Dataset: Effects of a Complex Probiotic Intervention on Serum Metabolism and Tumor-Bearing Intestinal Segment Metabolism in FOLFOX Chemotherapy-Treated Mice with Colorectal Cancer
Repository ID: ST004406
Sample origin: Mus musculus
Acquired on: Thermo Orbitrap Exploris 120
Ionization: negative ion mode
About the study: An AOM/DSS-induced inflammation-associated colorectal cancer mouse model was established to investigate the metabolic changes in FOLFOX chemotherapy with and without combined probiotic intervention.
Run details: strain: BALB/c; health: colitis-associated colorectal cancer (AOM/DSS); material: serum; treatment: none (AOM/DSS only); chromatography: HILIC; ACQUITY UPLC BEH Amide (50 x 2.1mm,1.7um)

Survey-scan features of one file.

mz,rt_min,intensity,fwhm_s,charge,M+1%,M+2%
116.035,2.75,9.4e5,3,-,-,-
267.009,2.75,7.6e5,3,-,-,-
403.026,2.75,7.0e5,3,-,-,-
608.047,2.75,4.5e5,3,-,-,-
592.073,2.75,4.3e5,3,-,-,-
488.003,2.75,3.2e5,3,-,-,-
472.029,2.75,2.9e5,3,-,-,-
397.114,2.75,1.7e5,3,-,-,-
624.020,2.75,1.3e5,3,-,-,-
134.894,2.75,1.1e5,3,-,-,-
463.038,2.75,8.2e4,3,-,-,-
239.990,2.75,6.3e4,3,-,-,-
485.029,2.75,6.1e4,3,-,-,-
409.034,2.75,5.1e4,3,-,-,-
445.131,2.75,4.7e4,3,-,-,-
419.116,2.75,4.5e4,4,-,-,-
342.994,2.75,4.2e4,3,-,-,-
224.004,2.75,3.7e4,4,-,-,-
158.939,2.75,3.3e4,3,-,-,-
493.096,2.75,2.9e4,3,-,-,-
165.005,2.76,1.6e6,4,1,6,-
369.120,2.76,1.2e6,3,1,13,-
103.035,2.76,8.8e5,3,-,-,-
217.047,2.76,6.0e5,5,-,-,-
244.066,2.76,5.1e5,3,-,-,-
277.073,2.76,2.6e5,3,-,-,-
340.020,2.76,2.6e5,4,-,-,-
259.012,2.76,2.4e5,4,-,-,-
74.024,2.76,1.1e5,3,-,-,-
469.055,2.76,1.0e5,4,-,-,-
545.041,2.76,9.7e4,3,-,-,-
332.078,2.76,8.6e4,2,-,-,-
461.126,2.76,6.8e4,6,-,-,-
425.008,2.76,5.9e4,3,-,-,-
276.076,2.76,5.7e4,3,-,-,-
349.050,2.76,4.1e4,3,-,-,-
181.071,2.78,1.0e6,6,-,-,-
235.081,2.78,9.8e5,3,1,8,-
229.118,2.78,3.5e5,3,-,-,-
188.082,2.78,3.0e5,12,-,-,-
296.098,2.78,2.3e5,4,-,-,-
264.034,2.78,1.9e5,5,-,-,-
415.145,2.78,1.8e5,3,-,-,-
219.044,2.78,1.6e5,5,-,-,-
144.066,2.78,9.9e4,5,-,-,-
572.125,2.78,7.6e4,3,-,-,-
98.024,2.79,8.3e5,7,-,-,-
179.021,2.79,5.0e5,3,-,-,-
105.037,2.79,3.6e5,14,-,-,-
99.008,2.79,2.2e5,3,-,-,-
328.121,2.79,2.1e5,3,-,-,-
142.050,2.79,1.6e5,5,-,-,-
362.094,2.79,1.5e5,3,-,-,-
159.040,2.79,1.4e5,10,-,-,-
422.023,2.79,1.4e5,4,-,-,-
122.975,2.79,1.2e5,13,-,-,-
339.091,2.79,1.1e5,4,-,-,-
226.057,2.79,8.8e4,3,-,-,-
383.993,2.79,7.7e4,5,-,-,-
246.074,2.79,7.1e4,5,-,-,-
613.298,2.79,6.9e4,8,-,-,-
133.050,2.79,6.5e4,6,-,-,-
204.013,2.79,6.1e4,5,-,-,-
264.071,2.79,5.9e4,3,-,-,-
140.023,2.79,4.6e4,3,-,-,-
310.150,2.80,1.1e6,5,1,13,-
183.028,2.80,8.3e5,5,-,-,-
96.020,2.80,8.3e5,5,-,-,-
215.103,2.80,7.3e5,3,-,-,-
278.087,2.80,7.2e5,6,1,15,-
130.050,2.80,5.3e5,3,-,-,-
283.097,2.80,4.7e5,5,-,-,-
243.098,2.80,3.9e5,3,-,-,-
281.087,2.80,3.3e5,10,1,13,-
253.055,2.80,3.0e5,5,-,-,-
169.061,2.80,2.8e5,7,-,-,-
310.113,2.80,2.5e5,3,-,-,-
155.046,2.80,2.2e5,11,-,-,-
200.092,2.80,2.1e5,5,-,-,-
130.998,2.80,2.1e5,5,-,-,-
313.168,2.80,2.0e5,4,-,-,-
127.026,2.80,1.8e5,3,-,-,-
229.144,2.80,1.6e5,4,-,-,-
463.326,2.80,1.5e5,3,-,-,-
102.019,2.80,1.4e5,3,-,-,-
208.028,2.80,1.4e5,5,-,-,-
385.115,2.80,1.4e5,5,-,-,-
243.048,2.80,1.3e5,11,-,-,-
282.100,2.80,1.2e5,4,-,-,-
232.064,2.80,1.2e5,5,-,-,-
220.995,2.80,1.2e5,18,-,-,-
298.993,2.80,9.5e4,4,-,-,-
251.095,2.80,8.7e4,13,-,-,-
111.031,2.80,8.2e4,4,-,-,-
227.128,2.80,8.1e4,7,-,-,-
199.169,2.80,7.9e4,5,-,-,-
114.019,2.80,7.0e4,11,-,-,-
179.037,2.80,6.9e4,3,-,-,-
218.093,2.80,6.5e4,5,-,-,-
154.062,2.80,6.5e4,3,-,-,-
519.999,2.80,6.4e4,3,-,-,-
191.055,2.80,4.5e4,4,-,-,-
228.160,2.80,3.8e4,6,-,-,-
201.025,2.81,1.1e6,34,1,14,-
125.024,2.81,9.0e5,8,-,-,-
193.035,2.81,7.1e5,10,-,-,-
82.029,2.81,6.5e5,11,-,-,-
183.015,2.81,6.1e5,5,-,-,-
309.093,2.81,6.0e5,5,1,12,-
215.018,2.81,5.6e5,5,-,-,-
129.030,2.81,5.2e5,5,-,-,-
73.029,2.81,4.9e5,11,-,-,-
215.021,2.81,4.0e5,5,-,-,-
299.005,2.81,3.8e5,5,-,-,-
383.145,2.81,3.7e5,4,-,-,-
219.033,2.81,3.5e5,6,-,-,-
195.050,2.81,3.1e5,11,-,-,-
215.014,2.81,2.8e5,5,-,-,-
325.160,2.81,2.7e5,3,-,-,-
225.061,2.81,2.6e5,6,-,-,-
285.070,2.81,2.5e5,3,-,-,-
205.052,2.81,2.1e5,12,-,-,-
321.066,2.81,2.1e5,5,-,-,-
156.052,2.81,2.0e5,5,-,-,-
179.042,2.81,2.0e5,9,-,-,-
75.008,2.81,1.9e5,19,-,-,-
381.007,2.81,1.7e5,5,-,-,-
86.024,2.81,1.7e5,5,-,-,-
299.097,2.81,1.6e5,5,-,-,-
115.003,2.81,1.6e5,11,-,-,-
236.104,2.81,1.5e5,7,-,-,-
459.295,2.81,1.5e5,5,-,-,-
298.069,2.81,1.4e5,6,-,-,-
223.019,2.81,1.4e5,5,-,-,-
210.016,2.81,1.3e5,11,-,-,-
265.068,2.81,1.3e5,5,-,-,-
337.053,2.81,1.3e5,7,-,-,-
112.015,2.81,1.3e5,6,-,-,-
396.981,2.81,1.2e5,4,-,-,-
229.002,2.81,1.2e5,5,-,-,-
238.993,2.81,1.0e5,3,-,-,-
294.178,2.81,9.4e4,5,-,-,-
214.108,2.81,8.9e4,4,-,-,-
395.096,2.81,8.7e4,4,-,-,-
449.107,2.81,8.3e4,3,-,-,-
84.951,2.81,7.4e4,4,-,-,-
463.010,2.81,7.2e4,4,-,-,-
352.124,2.81,7.1e4,4,-,-,-
335.109,2.81,6.9e4,10,-,-,-
478.984,2.81,6.7e4,4,-,-,-
149.041,2.81,6.6e4,4,-,-,-
175.952,2.81,5.5e4,3,-,-,-
158.988,2.81,5.3e4,20,-,-,-
277.032,2.81,5.2e4,3,-,-,-
244.081,2.81,5.1e4,5,-,-,-
282.032,2.81,5.0e4,5,-,-,-
275.070,2.81,4.6e4,5,-,-,-
239.092,2.81,4.6e4,5,-,-,-
262.047,2.81,4.6e4,3,-,-,-
375.068,2.81,4.2e4,5,-,-,-
546.170,2.82,1.3e6,5,-,-,-
324.092,2.82,9.7e5,11,-,-,-
267.082,2.82,8.2e5,4,-,-,-
87.020,2.82,6.1e5,5,-,-,-
117.019,2.82,3.9e5,7,-,-,-
285.100,2.82,3.5e5,6,-,-,-
473.237,2.82,3.3e5,5,1,25,-
268.066,2.82,3.1e5,4,-,-,-
307.083,2.82,3.0e5,4,-,-,-
401.074,2.82,2.2e5,4,-,-,-
333.006,2.82,2.1e5,2,-,-,-
129.019,2.82,2.0e5,13,-,-,-
72.993,2.82,1.8e5,4,-,-,-
82.954,2.82,1.6e5,9,-,-,-
243.134,2.82,1.4e5,3,-,-,-
141.004,2.82,1.2e5,5,-,-,-
321.079,2.82,1.2e5,5,-,-,-
349.124,2.82,1.2e5,11,-,-,-
282.082,2.82,1.2e5,4,-,-,-
292.085,2.82,1.1e5,3,-,-,-
335.133,2.82,1.1e5,5,-,-,-
463.091,2.82,1.1e5,5,-,-,-
261.046,2.82,1.0e5,5,-,-,-
192.029,2.82,9.4e4,5,-,-,-
249.024,2.82,8.5e4,5,-,-,-
153.016,2.82,8.5e4,5,-,-,-
154.036,2.82,7.8e4,3,-,-,-
325.183,2.82,7.6e4,4,-,-,-
366.137,2.82,7.2e4,4,-,-,-
305.010,2.82,7.2e4,3,-,-,-
299.258,2.82,7.1e4,7,-,-,-
161.009,2.82,7.0e4,6,-,-,-
254.114,2.82,6.6e4,7,-,-,-
261.058,2.82,6.2e4,4,-,-,-
262.093,2.82,5.3e4,5,-,-,-
157.994,2.82,3.7e4,7,-,-,-
550.314,2.83,4.2e5,3,-,-,-
367.135,2.83,3.0e5,6,-,-,-
283.028,2.83,2.1e5,7,-,-,-
357.108,2.83,2.0e5,3,-,-,-
